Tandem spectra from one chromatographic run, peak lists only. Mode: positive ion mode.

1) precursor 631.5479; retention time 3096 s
95.084 100
93.069 82
109.100 52
107.084 49
121.099 42
96.088 38
94.072 32
91.053 30
97.100 25
123.115 24
110.103 22
108.087 21
105.068 20
122.103 20
119.084 16
131.084 15
92.056 14
135.115 13
163.146 13
164.149 11
133.099 11
120.087 10
106.072 9
136.118 8
98.103 8
111.116 8
631.548 8
145.099 8
137.130 8
147.115 8
124.118 8
146.102 7
149.131 6
132.087 6
148.119 6
159.114 6

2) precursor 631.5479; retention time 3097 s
346.273 100
340.263 81
347.326 67
341.270 64
345.237 38
339.321 29
290.182 23
557.600 20
289.360 19
271.193 17
272.315 16
268.188 15
342.299 14
163.115 13
291.226 13
575.684 13
328.281 13
267.298 12
147.097 11
173.183 10
204.161 10
187.160 10
176.145 10
613.709 9
175.131 9
273.276 9
161.051 9
269.236 9
159.133 8
275.147 8
188.145 8
146.105 8
145.118 8
343.366 8
149.127 7
614.509 7

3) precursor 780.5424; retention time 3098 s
183.963 100
751.585 7
721.426 5
338.231 4
618.754 4
482.342 3
498.418 3

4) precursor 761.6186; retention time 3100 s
184.005 100
576.553 33
703.638 19
184.979 16
743.654 13
663.472 7
575.846 6
522.968 4
744.588 4
441.363 4
562.182 3
442.384 3
426.259 3

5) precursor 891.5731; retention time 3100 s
873.731 100
631.649 89
630.580 84
761.912 40
874.513 35
815.327 31
451.317 30
629.644 28
830.667 26
709.920 25
833.634 24
649.773 22
804.489 22
760.765 19
795.148 17
708.205 17
489.280 16
183.988 16
697.462 16
730.653 15
608.498 14
689.420 13
758.225 13
849.554 13
700.255 12
533.522 12
472.454 12
651.440 11
824.598 11
458.538 10
703.540 10
883.625 8
569.580 8
343.159 4
186.032 3

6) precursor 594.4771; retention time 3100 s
104.106 100
594.476 32
184.070 20
124.998 4

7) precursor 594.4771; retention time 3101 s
577.511 100
499.535 69
534.478 59
478.452 52
538.918 46
576.661 42
410.195 28
312.165 27
575.550 25
570.134 24
582.145 22
150.067 13

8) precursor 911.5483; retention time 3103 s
651.546 100
282.969 52
629.563 21
669.569 5

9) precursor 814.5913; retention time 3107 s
184.066 100
716.521 50
796.937 49
755.643 25
488.392 21
510.369 16
610.316 12
496.426 10
410.484 10
631.986 8
354.390 8
631.232 7
315.721 5
629.546 5

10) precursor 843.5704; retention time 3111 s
660.457 100
825.941 76
825.206 73
184.028 72
784.848 72
519.552 69
801.483 63
658.520 54
181.137 50
811.371 46
659.642 44
283.343 41
656.686 36
826.813 32
486.322 30
771.589 27
604.337 26
757.411 23
799.649 19
662.376 10

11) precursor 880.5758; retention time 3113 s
821.608 100
862.586 61
820.596 44
793.538 42
864.717 33
830.723 32
822.548 30
184.184 23
423.181 21
860.508 21
818.648 20
844.586 20
852.719 19
836.721 18
697.927 18
653.444 14
492.388 12
579.649 12
434.284 11
429.294 11
575.436 11
396.355 10
754.756 10
792.575 9
503.461 7
806.686 7
476.510 7
708.573 6
824.630 6
613.511 6
354.763 5
742.474 5
405.741 4
389.041 3

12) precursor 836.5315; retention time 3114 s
818.898 100
184.078 43
508.375 30
651.579 30
738.796 21
618.982 18
642.348 14
817.173 12
778.926 11
677.553 11
504.576 11
520.616 10
589.681 10
706.790 9
669.821 8
688.635 8
185.194 7
713.685 7
551.439 7
275.833 6
825.352 6
618.340 6
748.719 5
418.450 5
509.363 4
807.912 4
544.865 3
616.135 3

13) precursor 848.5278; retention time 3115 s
222.010 100
120.964 17
649.507 16
124.035 6
627.524 6
341.300 4

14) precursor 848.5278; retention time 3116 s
221.938 100
747.519 80
649.580 79
627.648 15

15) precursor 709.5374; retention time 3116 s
184.071 100
185.074 36
186.075 28
187.078 4

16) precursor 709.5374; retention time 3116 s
183.964 100
184.968 41
185.991 32
186.961 7

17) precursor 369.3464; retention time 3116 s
369.346 100
161.130 17
147.115 17
135.115 13
109.100 8
175.146 8
243.207 7
149.130 7
95.084 7
259.238 7
215.176 6
189.161 6
287.269 6
233.223 5
257.223 5
203.176 5
123.115 5
121.099 4
273.254 4
163.146 4
229.192 4
247.238 4
133.099 3
219.207 3
201.161 3
217.192 3
97.100 3
205.192 3
111.115 2
137.131 2
193.192 2
179.177 2
165.161 2
107.084 2
151.146 2
177.161 2

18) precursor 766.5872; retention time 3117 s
625.590 100
707.509 73
184.005 25
708.503 22
668.607 10
583.688 9
624.544 9
623.625 8
626.703 7
748.644 6
631.779 6
709.305 5
749.453 4
604.677 4
447.386 3

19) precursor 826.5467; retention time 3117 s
120.964 100
184.070 66
339.284 64
340.287 64
368.318 61
367.315 55
222.010 29
195.000 15
95.084 11
459.241 9
460.243 8
121.099 7
97.100 7
109.100 7
135.115 7
223.014 7
488.276 6
487.270 5
124.035 5
111.116 4
361.265 4
149.130 4
123.115 4
176.989 3

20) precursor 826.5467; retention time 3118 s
459.229 100
487.372 71
184.027 49
488.363 49
809.047 43
460.400 25
771.282 20
725.687 19
658.268 19
222.139 18
646.644 15
597.762 15
489.094 14
641.529 14
700.470 13
821.367 13
185.976 12
714.327 11
810.439 9
382.367 9
564.492 9
496.536 8
390.242 7
672.373 7
667.593 5
770.594 5
794.699 5
362.195 4
339.352 4
766.591 4
534.701 3

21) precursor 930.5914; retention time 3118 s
912.631 100
670.583 40
298.937 37
913.744 32
301.077 28
669.921 17
629.821 17
894.819 15
908.047 14
800.458 14
702.414 14
868.875 14
460.472 13
688.347 13
624.043 11
568.292 11
895.609 10
866.610 10
668.713 10
870.752 10
873.725 9
627.784 9
341.288 9
856.696 8
772.718 8
896.556 8
786.592 7
562.357 7
883.869 7
887.693 7
845.292 7
490.421 6
785.341 6
543.175 6
425.224 6
556.451 6

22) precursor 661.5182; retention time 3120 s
502.490 100
264.264 64
520.500 57
280.259 25
135.115 4
121.099 3

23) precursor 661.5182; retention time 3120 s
643.280 100
605.415 87
520.726 54
490.009 51
265.178 48
600.151 36
614.706 35
327.255 30
478.077 29
577.530 24
529.367 24
247.245 16
403.344 13
397.237 9
638.731 7
367.390 6
379.388 5

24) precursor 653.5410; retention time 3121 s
95.084 100
91.053 77
105.068 65
119.084 60
109.100 54
93.069 51
133.099 39
131.084 34
117.068 28
107.084 27
97.100 26
145.099 23
121.099 21
123.115 18
203.176 15
147.114 13
129.068 13
143.083 11
653.536 10
111.115 10
157.099 10
159.114 10
135.115 9
161.130 8
341.299 8
171.114 8
137.131 8
95.048 7
175.146 7
169.098 6
97.063 5
141.068 5
183.113 5
147.078 5
211.144 4
197.130 4

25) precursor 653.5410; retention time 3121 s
341.273 100
653.550 87
367.283 45
369.262 34
295.236 16
267.133 12
185.036 10
203.158 8
213.059 8
313.278 8
215.117 8
183.066 7
169.039 7
351.210 7
241.104 7
211.039 6
171.034 6
201.131 6
159.070 6
145.033 6
635.493 6
225.113 6
239.103 5
395.289 5
143.052 5
269.169 5
243.087 5
255.232 5
157.158 5
175.155 5
173.118 5
187.027 4
199.072 4
227.057 4
579.621 4
253.143 4

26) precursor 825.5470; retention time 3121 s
222.010 100
367.315 80
339.284 79
120.964 74
459.241 54
487.272 46
223.014 10
361.266 10
604.529 10
389.297 10
195.000 9
626.510 8
184.070 7
124.035 7

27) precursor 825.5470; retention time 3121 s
459.275 100
487.406 73
807.630 26
766.666 20
221.934 20
486.340 17
223.103 16
512.463 13
724.708 11
361.354 10
339.328 10
644.966 9
642.462 9
725.816 9
705.461 6
407.484 6
377.372 6
340.359 6
646.568 5
540.153 5
699.601 5
571.784 5
367.235 4
505.476 4
797.515 3
663.680 3

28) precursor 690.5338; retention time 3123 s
184.022 100

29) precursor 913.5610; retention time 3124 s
283.014 100
284.018 31
285.019 19
184.070 12
203.049 7
265.004 7
95.084 7
631.548 4
341.300 4
109.100 4
93.069 3

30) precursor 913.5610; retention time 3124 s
653.577 100
652.538 71
282.940 66
651.550 20
631.581 19
630.589 16
283.919 15
629.481 8
285.015 7
671.656 5
670.634 4

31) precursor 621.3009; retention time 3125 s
621.300 100
104.106 51
509.177 29
433.148 24
271.202 19
279.110 19
335.172 14
223.048 13
453.116 13
215.140 10
184.071 9
105.109 8
213.160 4
565.241 4
377.086 4
159.078 4
243.171 3
147.114 3
295.105 2
124.998 2
244.994 2
193.038 2
297.120 2
241.191 2
321.023 2

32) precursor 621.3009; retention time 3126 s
433.237 100
565.348 62
509.264 36
377.208 24
453.209 18
351.133 13
603.691 8
335.304 7
271.315 7
311.388 7
321.091 7
239.087 7
141.003 6
215.156 6
602.716 5
367.324 5
295.151 5
153.165 4
391.431 4

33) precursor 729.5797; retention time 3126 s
670.514 100
669.497 76
184.020 68
711.581 12
546.498 10
545.498 10
671.469 6

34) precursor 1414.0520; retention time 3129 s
707.572 100
706.602 81
708.544 26
721.596 14
720.648 11
890.655 6
889.671 5
722.590 4
1354.141 4

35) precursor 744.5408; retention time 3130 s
184.029 100
685.517 22
461.417 11
450.044 4
718.254 4
494.530 3
725.490 3

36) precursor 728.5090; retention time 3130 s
146.980 100
545.445 78
669.437 53
523.464 47
728.509 29
184.071 29

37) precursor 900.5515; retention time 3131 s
283.014 100
184.070 98
618.544 21
284.018 17
640.530 4
715.454 4
265.004 4

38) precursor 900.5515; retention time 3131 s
282.964 100
640.519 84
618.677 53
882.719 26
283.977 19
706.701 16
658.670 14
715.621 10
617.557 7
577.612 7
512.161 6
841.657 6
883.718 6
515.439 5
516.219 5
689.804 5
868.582 5
184.024 4
840.654 4
616.856 4
844.595 4
657.682 4
599.619 4
881.755 4
662.232 4
402.308 3
561.445 3
717.870 3

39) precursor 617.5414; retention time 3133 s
617.541 100
95.084 91
109.100 63
123.115 33
97.100 28
121.099 22
135.115 17
137.130 16
93.069 14
111.115 14
107.084 13
277.249 11
149.130 9
133.099 7
147.115 7
151.146 6
175.145 6
189.161 6
558.392 6
177.161 6
119.084 6
161.130 5
163.146 5
91.053 4
267.264 4
125.094 4
125.130 4
165.162 3
99.079 3
105.069 3
191.176 3

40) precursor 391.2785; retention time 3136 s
333.379 100
270.875 38
373.249 22
335.039 20
281.185 19
375.067 19
264.884 17
149.034 7

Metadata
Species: Homo sapiens
Mass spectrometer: LTQ Orbitrap Velos
Study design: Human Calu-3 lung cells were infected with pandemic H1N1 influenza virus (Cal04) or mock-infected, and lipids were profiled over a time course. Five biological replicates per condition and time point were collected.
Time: 48 h
Extract: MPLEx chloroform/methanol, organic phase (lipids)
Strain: Calu-3
Method: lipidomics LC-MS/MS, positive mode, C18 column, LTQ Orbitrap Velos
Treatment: pandemic H1N1 influenza virus (Cal04)
Material: cultured lung cells, lipid extract
Data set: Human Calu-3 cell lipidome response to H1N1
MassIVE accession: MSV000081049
